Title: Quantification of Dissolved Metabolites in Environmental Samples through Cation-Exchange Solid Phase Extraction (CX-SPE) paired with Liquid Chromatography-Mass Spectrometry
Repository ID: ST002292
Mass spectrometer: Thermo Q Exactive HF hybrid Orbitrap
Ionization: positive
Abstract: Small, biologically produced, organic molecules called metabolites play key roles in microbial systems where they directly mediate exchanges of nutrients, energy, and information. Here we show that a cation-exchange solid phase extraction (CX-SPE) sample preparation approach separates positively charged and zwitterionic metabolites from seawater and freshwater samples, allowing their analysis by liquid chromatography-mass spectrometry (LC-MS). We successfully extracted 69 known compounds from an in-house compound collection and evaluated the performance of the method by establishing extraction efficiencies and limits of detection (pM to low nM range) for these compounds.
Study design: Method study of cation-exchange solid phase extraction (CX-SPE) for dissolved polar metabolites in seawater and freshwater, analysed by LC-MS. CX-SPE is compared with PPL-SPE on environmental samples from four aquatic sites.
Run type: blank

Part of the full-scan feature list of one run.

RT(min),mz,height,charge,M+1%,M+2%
9.86,252.144,8.3e4,-,-,-
9.86,195.088,8.2e4,-,-,-
9.86,131.118,7.7e4,-,-,-
9.86,121.076,7.6e4,-,-,-
9.86,188.093,7.5e4,-,-,-
9.86,137.071,7.5e4,-,-,-
9.86,162.113,6.3e4,-,-,-
9.86,215.103,6.3e4,-,-,-
9.86,246.135,6.0e4,-,-,-
9.86,68.050,5.8e4,-,-,-
9.86,218.140,5.6e4,-,-,-
9.86,132.077,5.4e4,-,-,-
9.86,84.045,4.9e4,-,-,-
9.86,76.076,4.9e4,-,-,-
9.86,273.147,4.7e4,-,-,-
9.86,298.177,4.4e4,-,-,-
9.86,202.180,4.2e4,-,-,-
9.86,174.087,3.8e4,-,-,-
9.86,146.118,3.7e4,-,-,-
9.86,420.121,3.6e4,-,-,-
9.87,412.390,8.8e4,-,-,-
9.87,216.125,7.7e4,-,-,-
9.87,107.061,5.9e4,-,-,-
9.87,245.114,5.0e4,-,-,-
9.87,284.161,3.2e4,-,-,-
9.87,156.991,3.1e4,-,-,-
9.87,176.140,2.8e4,-,-,-
9.87,319.055,2.6e4,-,-,-
9.87,354.337,2.5e4,-,-,-
9.87,394.234,2.4e4,-,-,-
9.87,397.398,2.3e4,-,-,-
9.87,371.092,2.3e4,-,-,-
9.87,227.759,2.2e4,-,-,-
9.87,401.248,2.2e4,-,-,-
9.87,289.176,2.0e4,-,-,-
9.89,314.018,4.9e4,-,-,-
9.89,112.062,4.6e4,-,-,-
9.89,126.078,3.0e4,-,-,-
9.89,361.603,3.0e4,-,-,-
9.89,136.076,2.3e4,-,-,-
9.89,185.129,2.1e4,-,-,-
9.90,448.194,3.5e4,-,-,-
9.90,133.063,3.1e4,-,-,-
9.90,122.060,2.2e4,-,-,-
9.93,111.017,3.6e4,-,-,-
9.93,462.144,2.2e4,-,-,-
9.93,109.102,2.0e4,-,-,-
9.93,108.081,1.7e4,-,-,-
9.95,256.059,7.8e4,-,-,-
9.95,429.198,4.2e4,-,-,-
9.95,79.042,2.3e4,-,-,-
9.97,105.045,9.5e4,-,-,-
9.97,131.163,2.5e4,-,-,-
9.97,470.207,1.6e4,-,-,-
9.99,525.106,2.0e4,-,-,-
9.99,375.081,1.9e4,-,-,-
10.00,91.051,4.0e4,-,-,-
10.00,532.721,2.3e4,-,-,-
10.00,181.097,2.3e4,-,-,-
10.00,210.059,2.0e4,-,-,-
10.00,103.956,1.9e4,-,-,-
10.00,389.601,1.9e4,-,-,-
10.00,216.096,1.7e4,-,-,-
10.00,158.118,1.5e4,-,-,-
10.02,539.227,6.9e4,-,-,-
10.02,521.217,3.0e4,-,-,-
10.02,456.156,2.5e4,-,-,-
10.02,421.200,2.4e4,-,-,-
10.02,313.143,2.3e4,-,-,-
10.02,403.594,2.2e4,-,-,-
10.02,407.050,2.1e4,-,-,-
10.02,351.991,2.0e4,-,-,-
10.02,492.238,1.7e4,-,-,-
10.02,468.151,1.7e4,-,-,-
10.02,138.055,1.6e4,-,-,-
10.03,340.619,2.4e4,-,-,-
10.03,154.050,2.1e4,-,-,-
10.03,217.107,1.7e4,-,-,-
10.03,335.158,1.7e4,-,-,-
10.03,150.092,1.6e4,-,-,-
10.05,475.705,2.8e4,-,-,-
10.05,370.963,2.7e4,-,-,-
10.05,252.138,2.0e4,-,-,-
10.05,213.160,1.9e4,-,-,-
10.05,380.174,1.9e4,-,-,-
10.05,122.060,1.8e4,-,-,-
10.05,233.915,1.8e4,-,-,-
10.06,166.975,9.9e4,-,-,-
10.06,128.057,3.4e4,-,-,-
10.06,224.128,2.3e4,-,-,-
10.06,224.100,2.2e4,-,-,-
10.08,467.147,7.9e4,-,-,-
10.08,288.290,2.6e4,-,-,-
10.08,722.510,2.3e4,-,-,-
10.08,160.133,2.1e4,-,-,-
10.08,561.083,1.9e4,-,-,-
10.08,316.015,1.8e4,-,-,-
10.08,191.018,1.6e4,-,-,-
10.09,130.098,1.2e5,-,-,-
10.09,102.067,1.1e5,-,-,-
